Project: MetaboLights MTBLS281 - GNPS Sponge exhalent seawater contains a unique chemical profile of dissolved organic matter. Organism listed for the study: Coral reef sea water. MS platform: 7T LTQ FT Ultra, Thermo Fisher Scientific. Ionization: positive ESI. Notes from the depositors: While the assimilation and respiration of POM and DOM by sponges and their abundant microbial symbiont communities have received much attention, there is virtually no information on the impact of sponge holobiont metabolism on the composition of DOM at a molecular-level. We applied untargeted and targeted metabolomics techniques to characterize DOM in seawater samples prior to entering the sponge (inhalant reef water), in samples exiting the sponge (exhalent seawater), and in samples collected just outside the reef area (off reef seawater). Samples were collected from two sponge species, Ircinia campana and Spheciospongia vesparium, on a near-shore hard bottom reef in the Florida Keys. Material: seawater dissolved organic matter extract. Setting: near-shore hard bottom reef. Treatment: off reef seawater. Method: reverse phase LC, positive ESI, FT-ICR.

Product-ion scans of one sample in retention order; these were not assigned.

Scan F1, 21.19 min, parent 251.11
ms2:
  - [232.9758, 1.000]
  - [171.0445, 0.209]
  - [191.0725, 0.127]
  - [205.0289, 0.113]
  - [223.0227, 0.097]
  - [215.1039, 0.086]
  - [203.1465, 0.068]
  - [167.0469, 0.065]
  - [209.1910, 0.063]
  - [232.1362, 0.061]

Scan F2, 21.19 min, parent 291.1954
ms2:
  - [191.0842, 1.000]
  - [273.0912, 0.586]
  - [255.1802, 0.159]
  - [245.1348, 0.104]
  - [249.1686, 0.094]
  - [231.0599, 0.078]
  - [233.0700, 0.070]
  - [263.0857, 0.053]
  - [247.1770, 0.040]
  - [259.1159, 0.039]

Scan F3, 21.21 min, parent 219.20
ms2:
  - [145.0739, 1.000]
  - [162.9701, 0.490]
  - [88.9213, 0.479]
  - [203.1015, 0.344]
  - [201.1033, 0.310]
  - [177.1064, 0.145]
  - [191.1234, 0.129]
  - [107.0597, 0.099]
  - [172.9855, 0.075]
  - [159.0354, 0.056]

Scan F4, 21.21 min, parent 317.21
ms2:
  - [299.1739, 1.000]
  - [271.2766, 0.178]
  - [281.0622, 0.156]
  - [257.1146, 0.122]
  - [205.1271, 0.112]
  - [253.2680, 0.106]
  - [255.2991, 0.104]
  - [289.2775, 0.062]
  - [233.0166, 0.053]
  - [149.0922, 0.052]

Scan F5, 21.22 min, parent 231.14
ms2:
  - [213.0276, 1.000]
  - [175.0734, 0.604]
  - [133.0233, 0.340]
  - [171.0340, 0.251]
  - [203.1092, 0.125]
  - [185.0954, 0.113]
  - [214.0415, 0.086]
  - [189.2031, 0.074]
  - [170.1126, 0.041]
  - [195.0572, 0.034]

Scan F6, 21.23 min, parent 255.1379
ms2:
  - [227.1060, 1.000]
  - [237.0513, 0.537]
  - [199.0080, 0.198]
  - [209.1297, 0.155]
  - [104.8799, 0.154]
  - [159.1022, 0.027]
  - [171.1228, 0.026]
  - [236.1806, 0.024]
  - [211.1098, 0.024]
  - [163.0810, 0.021]

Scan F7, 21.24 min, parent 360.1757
ms2:
  - [342.1362, 1.000]
  - [312.1108, 0.517]
  - [227.0376, 0.450]
  - [209.0374, 0.240]
  - [255.0209, 0.212]
  - [341.0775, 0.184]
  - [173.1654, 0.108]
  - [315.0620, 0.079]
  - [294.2632, 0.078]
  - [105.9994, 0.075]

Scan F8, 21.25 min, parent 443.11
ms2:
  - [425.1498, 1.000]
  - [424.2197, 0.333]
  - [316.2186, 0.200]
  - [397.1197, 0.159]
  - [379.3253, 0.157]
  - [315.1230, 0.145]
  - [407.0781, 0.133]
  - [399.1910, 0.112]
  - [396.1357, 0.093]
  - [279.1471, 0.082]

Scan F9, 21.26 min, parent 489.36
ms2:
  - [471.1236, 1.000]
  - [453.0136, 0.183]
  - [472.2641, 0.145]
  - [429.0423, 0.083]
  - [343.2077, 0.072]
  - [461.1521, 0.051]
  - [361.3271, 0.045]
  - [349.1708, 0.042]
  - [283.1166, 0.041]
  - [470.4194, 0.037]

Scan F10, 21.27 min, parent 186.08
ms2:
  - [167.9946, 1.000]
  - [125.9547, 0.282]
  - [143.9736, 0.273]
  - [138.0528, 0.091]
  - [130.0704, 0.037]
  - [169.0365, 0.031]
  - [157.9391, 0.030]
  - [155.9414, 0.026]
  - [157.1384, 0.024]
  - [149.8417, 0.023]

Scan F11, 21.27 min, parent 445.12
ms2:
  - [318.1592, 1.000]
  - [427.1252, 0.574]
  - [426.2391, 0.175]
  - [409.1311, 0.107]
  - [399.1494, 0.106]
  - [300.2133, 0.096]
  - [400.2289, 0.077]
  - [317.1402, 0.068]
  - [427.9774, 0.064]
  - [299.3565, 0.059]

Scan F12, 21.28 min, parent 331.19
ms2:
  - [313.1448, 1.000]
  - [285.0523, 0.309]
  - [295.2443, 0.150]
  - [271.0434, 0.133]
  - [267.1363, 0.128]
  - [277.2213, 0.128]
  - [303.2216, 0.082]
  - [299.1069, 0.063]
  - [253.1385, 0.056]
  - [243.1814, 0.056]

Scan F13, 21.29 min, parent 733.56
ms2:
  - [715.2007, 1.000]
  - [604.8141, 0.593]
  - [697.1616, 0.577]
  - [697.9169, 0.535]
  - [688.3895, 0.424]
  - [714.6004, 0.363]
  - [450.3032, 0.330]
  - [647.1214, 0.260]
  - [561.2568, 0.258]
  - [553.3378, 0.244]

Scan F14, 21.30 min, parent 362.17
ms2:
  - [344.0903, 1.000]
  - [343.1741, 0.486]
  - [314.1854, 0.313]
  - [211.0480, 0.155]
  - [229.2183, 0.143]
  - [227.0725, 0.143]
  - [228.0122, 0.114]
  - [345.0365, 0.110]
  - [313.0944, 0.106]
  - [333.1440, 0.089]

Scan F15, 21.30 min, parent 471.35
ms2:
  - [453.1801, 1.000]
  - [435.2505, 0.664]
  - [425.2736, 0.223]
  - [407.1399, 0.172]
  - [454.2525, 0.136]
  - [427.2400, 0.100]
  - [452.5075, 0.098]
  - [409.2445, 0.091]
  - [422.9315, 0.066]
  - [343.1587, 0.065]

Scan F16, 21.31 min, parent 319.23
ms2:
  - [301.0652, 1.000]
  - [283.1956, 0.190]
  - [273.1931, 0.135]
  - [255.2185, 0.094]
  - [245.1420, 0.074]
  - [259.2691, 0.063]
  - [237.2094, 0.057]
  - [275.1693, 0.046]
  - [257.2899, 0.045]
  - [235.0596, 0.042]

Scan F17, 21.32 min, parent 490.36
ms2:
  - [472.1339, 1.000]
  - [472.8627, 0.415]
  - [445.0963, 0.297]
  - [454.2769, 0.173]
  - [363.1022, 0.140]
  - [473.4236, 0.126]
  - [424.2017, 0.096]
  - [462.2657, 0.076]
  - [427.2900, 0.075]
  - [457.9836, 0.075]

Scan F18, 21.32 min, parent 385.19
ms2:
  - [366.9811, 1.000]
  - [348.9972, 0.432]
  - [331.1220, 0.141]
  - [277.1681, 0.134]
  - [341.1273, 0.119]
  - [313.1086, 0.088]
  - [338.9891, 0.081]
  - [297.0657, 0.053]
  - [325.1698, 0.046]
  - [205.1975, 0.041]

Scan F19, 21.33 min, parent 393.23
ms2:
  - [375.0746, 1.000]
  - [357.1129, 0.203]
  - [376.2525, 0.142]
  - [365.0616, 0.096]
  - [348.1423, 0.091]
  - [347.3476, 0.082]
  - [349.1593, 0.076]
  - [266.0091, 0.074]
  - [333.2797, 0.072]
  - [265.1902, 0.070]

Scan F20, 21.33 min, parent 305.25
ms2:
  - [287.1249, 1.000]
  - [269.1286, 0.142]
  - [288.0244, 0.115]
  - [259.0714, 0.108]
  - [245.1796, 0.078]
  - [220.9250, 0.071]
  - [241.0736, 0.066]
  - [263.1767, 0.064]
  - [205.1649, 0.060]
  - [247.1569, 0.050]

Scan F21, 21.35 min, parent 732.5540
ms2:
  - [714.2753, 1.000]
  - [688.2996, 0.733]
  - [686.2722, 0.666]
  - [696.4315, 0.661]
  - [524.0084, 0.561]
  - [715.3109, 0.550]
  - [673.5353, 0.531]
  - [522.4417, 0.403]
  - [643.1459, 0.374]
  - [633.6672, 0.353]

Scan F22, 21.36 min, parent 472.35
ms2:
  - [454.1769, 1.000]
  - [436.3179, 0.817]
  - [453.2159, 0.430]
  - [435.3018, 0.381]
  - [455.2179, 0.374]
  - [408.3977, 0.254]
  - [428.2977, 0.141]
  - [427.1638, 0.132]
  - [173.1544, 0.128]
  - [219.1299, 0.103]

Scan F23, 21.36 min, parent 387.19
ms2:
  - [369.1277, 1.000]
  - [351.0760, 0.439]
  - [387.1952, 0.287]
  - [277.2311, 0.158]
  - [315.2396, 0.113]
  - [341.2418, 0.106]
  - [343.0428, 0.090]
  - [259.0272, 0.081]
  - [359.1960, 0.057]
  - [243.0952, 0.056]

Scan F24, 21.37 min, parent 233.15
ms2:
  - [215.0659, 1.000]
  - [187.1274, 0.527]
  - [190.9639, 0.160]
  - [177.0579, 0.159]
  - [173.0677, 0.135]
  - [170.9732, 0.123]
  - [204.9597, 0.118]
  - [189.0495, 0.103]
  - [147.0069, 0.089]
  - [160.9065, 0.078]

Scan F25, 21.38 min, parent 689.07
ms2:
  - [671.2729, 1.000]
  - [670.2880, 0.550]
  - [561.3278, 0.536]
  - [653.1138, 0.266]
  - [643.4846, 0.165]
  - [630.5295, 0.158]
  - [560.4450, 0.149]
  - [645.3494, 0.144]
  - [444.2659, 0.126]
  - [644.5341, 0.117]

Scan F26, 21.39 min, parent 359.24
ms2:
  - [341.1630, 1.000]
  - [313.1352, 0.204]
  - [342.1875, 0.175]
  - [327.0623, 0.122]
  - [323.1823, 0.112]
  - [231.0880, 0.087]
  - [331.1610, 0.084]
  - [261.2654, 0.061]
  - [314.0494, 0.059]
  - [299.0264, 0.052]

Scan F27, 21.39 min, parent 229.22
ms2:
  - [211.1255, 1.000]
  - [197.1354, 0.132]
  - [183.0234, 0.131]
  - [185.1826, 0.115]
  - [186.9848, 0.112]
  - [179.1565, 0.101]
  - [193.1248, 0.098]
  - [130.1340, 0.098]
  - [168.9977, 0.061]
  - [212.1136, 0.054]

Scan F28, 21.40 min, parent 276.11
ms2:
  - [258.0734, 1.000]
  - [230.1011, 0.368]
  - [257.0438, 0.251]
  - [216.2470, 0.173]
  - [248.0663, 0.161]
  - [259.1484, 0.125]
  - [232.1149, 0.109]
  - [231.2122, 0.104]
  - [217.0494, 0.104]
  - [240.0686, 0.099]

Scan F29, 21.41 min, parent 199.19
ms2:
  - [181.0901, 1.000]
  - [153.1186, 0.475]
  - [157.1299, 0.471]
  - [170.9799, 0.274]
  - [96.9994, 0.242]
  - [83.0203, 0.204]
  - [107.1275, 0.121]
  - [155.1300, 0.115]
  - [98.0854, 0.113]
  - [127.9921, 0.104]

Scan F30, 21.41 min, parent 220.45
ms2:
  - [202.0199, 1.000]
  - [178.0463, 0.665]
  - [203.0904, 0.647]
  - [192.0665, 0.379]
  - [177.0386, 0.344]
  - [193.2454, 0.283]
  - [179.0520, 0.210]
  - [190.9988, 0.208]
  - [204.0295, 0.196]
  - [176.2171, 0.181]
